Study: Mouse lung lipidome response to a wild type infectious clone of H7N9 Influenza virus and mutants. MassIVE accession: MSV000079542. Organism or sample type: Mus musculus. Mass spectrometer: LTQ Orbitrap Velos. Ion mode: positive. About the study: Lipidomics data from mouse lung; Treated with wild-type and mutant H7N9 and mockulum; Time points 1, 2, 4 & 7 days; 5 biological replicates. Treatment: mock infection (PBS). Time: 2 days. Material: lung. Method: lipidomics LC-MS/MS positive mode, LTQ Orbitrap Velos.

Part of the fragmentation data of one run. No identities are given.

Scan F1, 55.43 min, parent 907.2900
355.176: 45;
356.186: 81;
430.024: 66;
556.983: 46;
566.935: 48;
595.015: 41;
862.544: 40;
873.696: 43;
888.788: 41;
889.875: 100

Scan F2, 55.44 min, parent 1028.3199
281.014: 48;
341.022: 32;
355.100: 49;
357.130: 33;
429.188: 67;
430.097: 51;
431.161: 57;
503.176: 67;
505.090: 67;
965.186: 100

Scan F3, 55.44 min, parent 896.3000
355.041: 59;
356.161: 44;
357.037: 100;
358.107: 34;
359.085: 22;
431.144: 24;
505.190: 28;
818.522: 42;
819.306: 77;
833.368: 24

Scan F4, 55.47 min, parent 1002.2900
281.025: 12;
341.178: 13;
373.208: 14;
430.240: 14;
431.201: 46;
433.191: 19;
505.203: 31;
506.296: 13;
966.603: 38;
967.325: 100

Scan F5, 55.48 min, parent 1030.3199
281.118: 39;
343.009: 39;
355.120: 74;
357.127: 39;
429.132: 50;
431.191: 100;
504.250: 59;
505.147: 90;
507.143: 40;
967.292: 88

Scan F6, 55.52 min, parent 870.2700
355.062: 3;
356.030: 4;
357.067: 12;
358.068: 8;
359.084: 9;
449.234: 3;
507.111: 3;
821.117: 42;
835.327: 8;
870.279: 100

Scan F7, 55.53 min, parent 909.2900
355.130: 69;
356.128: 33;
357.075: 36;
429.180: 89;
603.594: 30;
649.583: 88;
726.738: 35;
848.586: 31;
849.620: 100;
891.630: 70

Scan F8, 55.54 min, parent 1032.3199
283.072: 42;
357.123: 61;
430.141: 36;
431.196: 59;
432.109: 57;
433.116: 57;
506.206: 35;
507.166: 44;
968.533: 46;
969.265: 100

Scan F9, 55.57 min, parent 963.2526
638.828: 53;
680.467: 56;
731.720: 49;
734.688: 91;
756.667: 80;
758.959: 46;
762.541: 74;
781.698: 57;
921.171: 83;
945.749: 100

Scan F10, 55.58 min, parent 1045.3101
350.693: 35;
355.180: 16;
505.221: 20;
546.460: 15;
772.128: 16;
823.282: 29;
928.211: 16;
966.870: 26;
1029.305: 100;
1030.445: 27

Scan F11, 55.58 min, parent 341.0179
91.058: 2;
324.988: 64;
326.966: 1;
341.019: 100

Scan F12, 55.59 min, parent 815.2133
120.966: 49;
125.000: 6;
146.982: 8;
164.009: 35;
184.074: 100;
185.077: 11;
186.078: 6;
651.535: 9;
673.519: 27;
674.523: 13

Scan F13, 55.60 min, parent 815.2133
183.988: 24;
629.651: 21;
630.596: 28;
673.550: 82;
674.542: 43;
691.624: 8;
755.560: 13;
756.569: 20;
771.522: 100;
772.531: 62

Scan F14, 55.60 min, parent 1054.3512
355.123: 23;
415.119: 29;
429.256: 43;
496.386: 41;
697.212: 23;
840.651: 24;
856.794: 23;
995.672: 23;
1024.362: 41;
1036.694: 100

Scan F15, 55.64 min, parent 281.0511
254.964: 1;
265.021: 14;
267.000: 3;
281.052: 100

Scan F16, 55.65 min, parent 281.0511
179.174: 20;
205.260: 9;
206.909: 16;
208.149: 8;
225.096: 12;
235.228: 11;
253.187: 7;
263.265: 100;
264.998: 40;
266.925: 13

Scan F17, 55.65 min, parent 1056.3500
355.209: 100;
371.143: 56;
399.168: 51;
505.197: 82;
996.146: 75;
1010.105: 53;
1022.613: 57;
1038.092: 72;
1038.992: 77;
1039.909: 55

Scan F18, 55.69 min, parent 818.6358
184.055: 15;
562.376: 3;
633.646: 24;
677.598: 100;
678.536: 2;
758.652: 8;
759.604: 10;
760.646: 70;
782.701: 3;
800.552: 6

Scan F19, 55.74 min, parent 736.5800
125.000: 3;
184.073: 100;
185.077: 24;
186.078: 11

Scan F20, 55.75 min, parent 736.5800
183.974: 100;
184.993: 29;
185.985: 13;
480.342: 1;
497.307: 1;
498.338: 2

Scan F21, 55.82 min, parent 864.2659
281.048: 15;
355.020: 87;
371.022: 17;
429.038: 21;
445.103: 24;
503.069: 30;
577.031: 14;
782.719: 18;
815.094: 100;
829.143: 22

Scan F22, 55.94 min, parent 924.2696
270.137: 9;
311.159: 13;
341.007: 10;
355.179: 9;
429.168: 13;
782.614: 26;
784.700: 24;
889.233: 100;
906.059: 27;
906.906: 41

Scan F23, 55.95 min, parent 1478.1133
718.589: 32;
734.507: 45;
735.680: 5;
742.804: 6;
744.693: 100;
748.618: 7;
758.662: 12;
760.678: 28;
917.735: 6;
1419.197: 5

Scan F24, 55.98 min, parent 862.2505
184.068: 20;
267.016: 20;
281.082: 20;
341.173: 49;
355.049: 51;
371.110: 88;
429.178: 75;
445.175: 100;
519.167: 19;
844.514: 19

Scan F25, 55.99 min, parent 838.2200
184.074: 100;
185.077: 15;
186.078: 5;
285.010: 5;
301.060: 5;
355.071: 6;
356.071: 6;
357.068: 12;
358.069: 5;
361.026: 5

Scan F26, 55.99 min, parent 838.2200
184.009: 47;
357.026: 58;
371.054: 46;
372.067: 41;
373.065: 90;
431.110: 63;
447.177: 100;
448.110: 53;
449.157: 57;
653.527: 41

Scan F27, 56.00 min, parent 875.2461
184.074: 35;
292.152: 90;
624.185: 34;
689.737: 56;
756.359: 64;
814.792: 92;
815.690: 73;
816.586: 81;
856.833: 78;
857.870: 100

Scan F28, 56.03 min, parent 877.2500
292.160: 49;
478.473: 72;
479.445: 73;
505.419: 53;
560.637: 66;
566.850: 51;
744.247: 40;
789.613: 38;
816.741: 100;
859.698: 36

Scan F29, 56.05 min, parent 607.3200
223.052: 21;
224.055: 18;
279.115: 69;
280.118: 90;
281.121: 47;
297.126: 12;
298.129: 16;
344.090: 13;
495.197: 11;
607.323: 100

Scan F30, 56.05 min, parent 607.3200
279.063: 89;
280.063: 97;
281.075: 38;
298.070: 38;
335.153: 37;
336.129: 60;
494.152: 71;
495.179: 56;
550.286: 73;
551.268: 100
